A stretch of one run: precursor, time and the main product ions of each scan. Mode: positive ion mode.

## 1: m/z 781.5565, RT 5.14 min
147.117 5
173.130 4
319.242 6
337.252 22
338.254 5
355.264 52
356.267 17
357.283 14
373.275 51
374.280 12
375.279 5
391.285 100
392.287 35
393.297 5
778.516 8
781.561 14

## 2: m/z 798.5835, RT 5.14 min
227.147 10
309.194 11
337.250 49
338.254 13
355.265 62
356.266 19
373.272 34
374.276 10
391.285 100
392.293 25
408.267 15
408.310 96
409.257 13
409.315 18
413.269 29
645.836 10
795.451 17
796.450 15

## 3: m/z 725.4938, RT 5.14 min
113.060 9
124.084 10
159.117 10
211.153 10
222.239 7
333.206 11
335.219 100
336.219 27
337.228 7
357.279 8
369.256 9
413.266 30
414.269 22
443.250 8
447.242 8
533.377 7
667.438 8
700.910 7

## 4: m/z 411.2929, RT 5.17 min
91.057 11
109.097 16
121.099 13
133.100 31
144.101 11
148.129 12
159.115 11
163.157 13
189.161 15
195.115 11
231.173 13
247.166 15
269.187 13
355.012 12
355.263 15
397.309 16
409.286 14
411.298 100

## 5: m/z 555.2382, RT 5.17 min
145.103 20
156.091 11
173.137 41
174.139 15
212.211 11
243.047 10
315.191 12
351.211 12
354.679 10
401.245 11
435.202 28
495.221 25
520.331 14
538.355 10
539.372 11
553.257 67
553.341 21
555.245 100

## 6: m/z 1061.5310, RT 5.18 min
91.053 7
241.141 11
269.156 7
301.083 7
313.053 7
397.116 13
415.121 11
459.112 9
476.161 7
477.123 42
478.133 13
482.228 7
544.305 10
615.786 8
708.917 7
772.427 10
860.328 8
1061.535 100

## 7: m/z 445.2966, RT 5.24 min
81.067 8
85.064 10
133.103 8
135.082 8
173.094 23
183.116 11
211.107 7
211.145 7
241.110 9
249.159 10
267.176 100
268.177 48
285.187 22
287.199 17
369.244 8
427.286 66
428.290 24
445.298 80

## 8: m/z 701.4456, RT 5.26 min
121.103 5
133.101 4
163.109 5
207.138 5
211.153 5
227.146 4
244.176 5
335.234 13
336.232 7
353.247 34
354.250 5
371.255 14
373.273 7
389.269 100
390.274 34
391.277 12
407.287 12
411.257 6

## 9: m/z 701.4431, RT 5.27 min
147.119 7
177.120 7
199.145 13
253.193 8
313.215 10
335.239 17
336.244 11
353.249 38
354.253 19
355.261 12
371.260 32
372.258 12
389.206 9
389.269 100
390.270 28
405.166 7
406.294 12
411.257 12

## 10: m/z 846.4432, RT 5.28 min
119.085 59
120.088 5
129.052 6
135.080 28
281.139 17
415.212 100
416.216 43
417.217 6
432.240 32
433.244 13
437.195 24

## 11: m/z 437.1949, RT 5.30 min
81.071 3
94.074 3
120.090 5
121.102 3
135.080 3
151.018 2
277.008 4
297.244 14
349.054 3
359.067 3
377.194 5
407.161 3
409.161 4
413.196 4
421.254 3
425.135 3
429.176 7
437.194 100

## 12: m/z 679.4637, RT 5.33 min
131.086 4
161.094 4
211.147 4
260.149 5
335.173 5
357.142 11
364.264 6
384.247 4
528.839 7
529.275 4
617.331 4
643.356 5
646.386 5
670.902 6
676.503 4
677.171 4
677.294 4
679.460 100

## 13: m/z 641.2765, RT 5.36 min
81.069 9
119.098 10
135.083 8
153.070 10
188.107 11
199.152 9
260.171 8
330.210 8
459.225 9
461.217 10
519.257 14
521.229 12
576.479 9
581.253 39
582.269 18
585.228 10
639.300 64
641.281 100

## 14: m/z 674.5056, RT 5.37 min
89.062 23
117.088 17
131.070 18
151.148 18
175.130 35
178.118 13
191.151 14
254.148 14
289.142 13
357.147 25
358.144 27
359.123 18
359.148 16
555.285 16
561.967 18
587.036 14
657.473 35
674.509 100

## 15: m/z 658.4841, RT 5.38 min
98.983 8
101.095 12
115.076 18
117.090 100
175.132 34
177.091 9
233.174 36
291.223 19
350.260 14
367.271 10
425.301 10
560.838 8
616.167 9
617.170 9
639.360 8
655.332 34
656.328 11
658.492 12

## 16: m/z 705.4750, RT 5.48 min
147.117 4
161.132 5
221.152 5
337.252 8
339.266 5
355.262 19
356.268 6
357.278 100
358.282 26
373.274 15
374.277 5
375.287 10

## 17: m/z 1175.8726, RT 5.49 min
339.272 6
355.261 8
357.279 100
358.283 19
373.276 9
375.291 11
376.293 4
413.268 4
783.580 18
784.585 11
785.592 39
786.594 17
787.597 6

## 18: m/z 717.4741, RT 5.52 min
113.047 6
135.114 7
159.117 8
187.140 8
225.170 7
247.171 9
254.150 7
337.250 29
338.257 18
355.261 100
356.268 29
357.276 33
358.275 8
371.158 7
373.160 7
373.273 93
374.277 16
413.267 7

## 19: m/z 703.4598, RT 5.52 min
133.100 10
176.153 8
213.173 9
225.161 11
265.196 9
285.194 8
319.250 10
320.718 8
337.257 20
338.256 13
345.210 8
355.262 100
356.266 29
357.145 14
357.281 16
373.273 91
374.279 26
391.279 9

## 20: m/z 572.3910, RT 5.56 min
104.108 6
107.068 4
173.121 4
181.026 4
184.076 8
199.029 4
258.110 100
288.104 4
299.257 5
437.263 5
480.341 45
481.347 12
500.794 5
513.263 4
569.303 7
570.291 4

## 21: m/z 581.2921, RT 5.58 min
117.068 6
181.119 6
192.066 14
201.164 15
261.180 9
321.206 6
341.279 6
343.183 6
355.266 8
403.210 6
461.226 6
461.257 16
521.267 18
523.246 13
546.364 7
579.281 12
579.420 6
581.297 100

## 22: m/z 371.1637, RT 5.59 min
82.968 9
119.082 9
119.967 10
145.100 8
151.105 9
159.077 10
165.127 7
167.015 7
207.143 10
233.139 8
279.212 8
297.999 11
328.178 8
346.210 7
347.213 8
355.262 18
368.777 8
371.163 100

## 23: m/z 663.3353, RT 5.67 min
129.073 2
133.098 6
177.109 6
285.223 3
302.280 2
309.126 3
339.294 2
543.320 3
543.387 7
544.390 4
547.280 3
549.277 2
562.410 3
563.399 6
583.441 10
613.346 3
660.464 3
663.336 100

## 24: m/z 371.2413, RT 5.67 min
91.044 6
127.076 5
133.098 4
136.123 4
145.031 4
149.050 7
167.174 4
177.137 5
185.022 4
209.203 5
271.156 4
277.127 4
297.991 4
327.214 4
328.191 4
346.229 7
352.253 4
371.240 100

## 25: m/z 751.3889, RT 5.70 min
89.061 6
145.068 2
171.125 1
287.158 2
513.264 1
631.433 4
632.301 1
633.467 2
649.443 4
650.458 11
651.456 5
652.454 2
671.501 7
672.440 2
672.496 2
702.912 1
749.468 2
751.389 100

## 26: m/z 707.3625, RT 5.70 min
89.058 2
133.087 5
177.108 2
239.082 4
309.195 2
349.176 2
363.194 2
371.157 3
587.414 7
588.408 5
589.424 3
596.796 3
605.412 5
606.429 5
607.426 7
627.470 12
628.479 8
707.364 100

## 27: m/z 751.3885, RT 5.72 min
87.043 4
133.080 2
175.095 2
177.115 2
325.272 2
573.312 2
587.421 2
631.372 2
631.433 4
632.433 2
633.323 2
649.453 5
650.450 12
651.458 6
652.451 2
671.492 9
672.490 5
751.388 100

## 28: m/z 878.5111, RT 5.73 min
777.579 6
781.531 100
782.535 52
783.534 15

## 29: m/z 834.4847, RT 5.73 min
737.503 100
738.508 39
739.510 12

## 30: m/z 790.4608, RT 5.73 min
693.476 100
694.481 45
695.484 10

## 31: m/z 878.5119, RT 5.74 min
777.581 4
781.530 100
782.530 39
783.534 11
803.573 4
861.490 5

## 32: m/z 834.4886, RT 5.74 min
737.505 100
738.511 32
739.509 11

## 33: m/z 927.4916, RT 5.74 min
89.058 3
133.087 3
807.540 8
808.537 4
825.554 18
826.465 3
826.556 64
827.558 23
828.576 6
847.595 17
848.600 8
849.606 3
924.491 3
925.449 3
927.493 100

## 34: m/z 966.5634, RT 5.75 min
177.112 4
865.625 6
869.501 8
869.583 100
870.586 50
871.582 13
891.629 5

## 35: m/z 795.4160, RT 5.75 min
89.060 5
157.084 4
169.088 3
177.114 5
277.226 3
301.272 4
623.349 3
675.460 4
693.488 6
694.381 6
694.481 31
695.485 20
696.487 4
715.521 15
716.513 5
780.491 3
793.491 4
795.417 100

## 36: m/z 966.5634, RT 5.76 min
133.085 5
869.581 100
870.586 30
871.585 15
872.582 4
891.640 6
949.541 4

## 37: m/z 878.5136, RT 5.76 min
133.086 9
776.588 5
781.530 100
782.534 48
783.526 8
803.576 4

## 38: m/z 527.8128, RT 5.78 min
89.057 48
133.085 40
144.077 19
177.113 18
276.157 20
339.288 20
406.248 16
465.248 15
476.847 24
477.346 24
479.322 21
485.863 18
487.833 13
488.332 40
490.313 100
490.818 27
491.313 23
526.277 15

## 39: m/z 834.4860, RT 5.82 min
133.087 5
476.223 5
488.271 8
511.248 6
719.504 5
737.502 100
738.445 6
738.503 58
739.516 9
759.374 6
759.546 5

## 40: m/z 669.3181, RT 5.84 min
133.100 4
146.108 3
157.100 3
227.178 22
371.168 5
429.219 5
489.241 6
489.275 4
490.243 4
549.264 15
609.287 30
610.292 10
622.393 17
622.903 10
623.883 4
666.322 3
667.328 14
669.313 100

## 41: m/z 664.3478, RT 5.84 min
91.055 14
93.021 14
129.068 32
133.086 34
171.117 15
177.112 31
227.183 100
228.181 29
287.198 37
347.216 13
427.244 14
549.260 15
583.445 36
587.304 62
588.308 22
609.290 46
622.895 14
623.396 16

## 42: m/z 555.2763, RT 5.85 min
89.059 21
124.079 24
133.089 18
137.133 16
177.112 15
277.225 19
460.940 14
463.222 16
473.345 25
474.344 32
495.252 27
501.836 18
509.845 26
512.326 31
512.831 34
513.331 21
553.301 16
555.275 100

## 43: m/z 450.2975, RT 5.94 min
85.097 11
102.069 6
109.101 9
133.084 10
155.010 12
226.227 6
229.119 6
278.282 37
279.288 10
296.295 7
297.294 7
313.277 17
331.190 7
335.311 7
373.228 11
432.303 12
447.307 7
450.302 100

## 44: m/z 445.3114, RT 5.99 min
85.100 3
88.047 2
90.064 4
135.119 2
173.130 3
203.182 2
243.129 3
332.063 2
385.185 3
385.854 3
401.176 2
411.291 3
425.318 3
427.309 2
435.219 2
443.237 5
443.312 4
445.312 100

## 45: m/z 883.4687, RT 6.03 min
131.083 2
155.011 2
177.117 4
471.325 2
475.205 2
480.309 4
763.513 9
781.528 9
782.536 33
783.535 6
784.553 5
785.529 3
803.570 7
804.573 4
842.592 2
881.459 2
881.532 3
883.467 100

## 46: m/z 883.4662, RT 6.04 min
89.060 3
169.197 2
339.294 3
480.300 3
524.260 2
564.860 2
763.525 8
764.521 2
781.521 8
782.535 19
783.537 10
784.541 4
803.515 2
803.563 7
804.581 5
880.533 3
881.438 5
883.467 100

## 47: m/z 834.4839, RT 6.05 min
89.058 5
197.133 4
719.493 6
737.436 4
737.503 100
738.504 46
739.502 12
759.550 5

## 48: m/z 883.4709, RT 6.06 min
133.088 7
177.115 3
235.235 3
416.187 3
707.336 3
763.516 5
764.520 5
781.530 8
782.534 29
783.531 12
783.560 11
784.528 3
803.585 8
859.053 3
881.394 8
881.452 5
881.539 4
883.472 100

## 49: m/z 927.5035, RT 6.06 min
89.061 7
133.093 4
177.105 4
207.112 5
221.135 4
747.353 4
807.414 5
807.535 4
807.567 5
825.568 13
826.561 50
827.565 12
847.592 10
848.590 4
923.491 4
925.437 14
925.520 5
927.498 100

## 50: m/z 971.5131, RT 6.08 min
89.061 4
131.086 6
133.083 5
214.229 5
313.155 4
332.160 6
851.568 12
852.559 4
869.588 11
870.586 54
871.584 15
872.588 5
891.624 10
892.629 5
893.638 5
900.503 4
969.490 11
971.516 100

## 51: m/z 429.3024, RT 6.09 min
97.063 9
143.088 10
145.102 19
173.134 25
175.150 11
199.150 9
211.153 10
251.179 17
253.193 10
269.187 12
270.190 18
271.207 40
299.238 20
315.229 10
413.301 17
427.294 10
427.709 12
429.300 100

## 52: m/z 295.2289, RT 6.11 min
81.069 14
107.050 16
111.082 19
113.060 13
119.084 19
121.098 12
133.106 15
135.984 12
147.119 15
149.133 13
165.128 13
179.144 100
180.146 31
181.120 13
209.030 12
235.211 13
277.216 98
278.216 21

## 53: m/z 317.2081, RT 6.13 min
83.047 7
86.060 7
90.059 13
128.058 6
135.042 9
149.052 11
150.066 9
211.121 7
219.205 8
236.101 7
238.251 8
251.192 7
253.138 7
264.244 11
265.264 6
297.298 7
315.198 6
317.212 100

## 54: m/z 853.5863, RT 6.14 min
89.057 3
177.108 2
243.118 2
253.193 2
338.047 2
385.171 2
421.223 4
423.234 2
430.761 2
673.329 2
760.654 3
765.531 2
827.480 2
838.524 2
849.643 4
850.471 3
851.544 3
853.590 100

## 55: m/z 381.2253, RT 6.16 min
107.085 10
171.138 9
179.012 6
185.030 13
191.176 6
223.975 7
238.176 8
249.185 7
268.828 7
302.219 10
319.187 9
321.209 44
322.217 6
359.215 6
359.244 6
373.200 6
379.241 8
381.221 100

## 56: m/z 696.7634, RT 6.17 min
85.098 28
89.060 71
102.068 39
133.086 74
145.102 38
175.098 34
177.114 86
221.134 30
232.134 33
247.207 49
397.236 30
407.207 27
517.279 38
577.296 40
635.363 38
637.320 93
694.774 75
696.757 100

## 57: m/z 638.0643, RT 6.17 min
85.103 18
89.059 83
121.063 37
133.085 89
166.089 30
177.109 52
188.103 37
221.136 59
243.151 17
254.141 26
291.236 37
451.230 32
590.332 20
630.726 17
632.385 19
632.720 18
636.071 37
638.056 100

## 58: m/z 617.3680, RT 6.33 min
89.060 15
133.086 22
177.113 10
227.201 56
228.204 11
245.938 12
247.931 10
267.941 13
289.942 10
331.953 13
475.996 11
477.991 11
540.006 23
558.015 11
614.448 27
614.896 34
615.395 25
617.370 100

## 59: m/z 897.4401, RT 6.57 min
169.099 6
317.181 5
537.324 11
538.317 6
597.334 7
657.366 5
658.359 9
717.412 7
775.425 7
777.412 9
835.440 12
836.455 6
837.422 21
838.424 7
893.449 5
894.458 5
895.457 24
897.444 100

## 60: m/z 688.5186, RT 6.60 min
89.060 61
133.087 92
171.111 17
175.099 25
177.110 38
223.137 15
282.281 19
303.239 20
309.189 18
470.292 14
589.422 29
636.421 17
636.909 24
644.204 15
685.411 46
685.475 24
686.414 44
688.524 100

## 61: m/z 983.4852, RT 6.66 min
145.105 5
147.119 8
421.305 6
563.340 5
623.349 9
683.401 7
743.397 11
803.424 12
804.431 7
863.431 5
921.477 5
923.466 19
924.452 9
980.475 9
981.315 5
981.499 38
981.604 6
983.487 100

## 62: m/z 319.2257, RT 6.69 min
85.102 9
89.060 10
122.096 7
133.084 9
149.020 8
151.095 8
153.105 10
193.155 6
258.243 6
282.277 8
299.167 14
309.701 7
319.227 100

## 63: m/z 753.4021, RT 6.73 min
95.084 4
453.294 8
454.298 4
513.307 5
573.346 15
633.389 8
691.399 4
692.395 5
693.384 28
694.375 5
694.414 4
695.435 4
749.565 5
750.429 8
751.424 30
751.519 6
751.812 5
753.409 100

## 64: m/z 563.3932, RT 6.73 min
133.084 24
177.113 10
185.135 14
188.101 10
189.160 9
206.006 9
215.183 11
233.234 9
380.301 11
383.321 10
401.342 100
402.344 24
435.245 10
500.334 11
505.308 10
542.342 11
560.896 11
561.344 18

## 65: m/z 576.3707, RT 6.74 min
89.061 100
124.086 32
133.085 67
155.095 31
175.112 51
187.087 31
232.143 40
259.239 45
379.292 38
380.290 48
399.316 35
436.952 33
439.306 45
459.308 35
460.310 53
461.284 41
574.328 51
574.376 57

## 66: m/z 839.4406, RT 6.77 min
175.150 6
215.177 6
247.206 7
291.232 5
479.310 7
539.319 6
599.359 8
659.371 9
692.111 5
719.393 7
777.449 10
779.419 13
781.441 5
835.462 6
835.500 6
836.453 9
837.463 32
839.443 100

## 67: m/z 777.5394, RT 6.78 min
87.042 13
144.075 7
177.110 10
232.135 7
254.144 12
273.220 8
275.220 7
277.214 14
320.182 7
472.721 7
537.316 9
623.904 10
727.979 10
774.499 20
774.795 8
774.997 14
775.426 8
777.531 100

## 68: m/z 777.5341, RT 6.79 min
85.105 7
111.075 8
131.068 9
133.083 8
177.110 7
359.301 8
484.219 6
599.461 9
667.435 6
714.412 8
734.431 8
750.108 7
756.511 8
773.987 8
774.968 12
775.480 9
775.598 7
777.535 100

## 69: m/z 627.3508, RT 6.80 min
121.103 14
144.077 20
166.095 26
177.112 15
188.109 12
228.918 15
243.940 15
377.224 12
415.966 12
451.326 14
542.003 11
563.999 12
623.033 17
624.036 100
624.423 12
625.046 18
625.411 30
627.358 21

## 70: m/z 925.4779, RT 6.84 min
565.351 5
624.429 4
625.378 12
685.406 7
686.392 5
743.442 6
745.408 5
746.429 7
805.442 6
865.463 9
866.484 5
921.482 6
922.034 4
922.505 4
922.602 4
923.061 4
923.496 32
925.480 100

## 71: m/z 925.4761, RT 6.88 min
89.060 5
147.115 9
160.120 4
545.920 4
565.348 11
683.402 4
685.384 6
686.399 6
743.419 7
745.418 7
746.424 5
805.434 5
865.448 11
921.477 12
921.567 5
922.023 7
923.502 47
925.482 100

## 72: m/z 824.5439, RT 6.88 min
89.059 9
147.116 8
163.144 6
291.237 7
595.309 6
603.355 6
639.373 7
643.343 5
745.408 6
763.375 5
763.414 7
765.384 6
766.455 7
820.507 8
820.591 6
821.492 6
822.109 8
824.540 100

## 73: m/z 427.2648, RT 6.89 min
77.002 9
121.064 6
142.057 6
169.065 6
175.144 8
203.182 5
247.209 5
283.115 6
305.241 11
305.290 5
324.328 6
369.004 12
383.384 10
411.285 7
424.341 6
425.300 6
425.370 12
427.268 100

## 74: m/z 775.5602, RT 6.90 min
89.060 12
118.083 4
133.087 7
177.111 5
224.152 4
247.204 4
255.231 100
256.235 13
291.218 5
757.505 5
772.448 7
772.506 4
773.019 4
773.157 5
773.444 6
773.495 5
773.534 8
775.557 20

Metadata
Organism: Homo sapiens
Mass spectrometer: maXis impact HD
Preparation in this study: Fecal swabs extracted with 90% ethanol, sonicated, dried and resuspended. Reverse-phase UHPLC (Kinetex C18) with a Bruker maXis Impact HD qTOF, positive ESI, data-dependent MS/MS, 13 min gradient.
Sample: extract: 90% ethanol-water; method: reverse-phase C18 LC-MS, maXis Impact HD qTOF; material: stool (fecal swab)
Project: American Gut Phase 1 - Metabolomics
Keywords: human, stool, fecal, metabolome
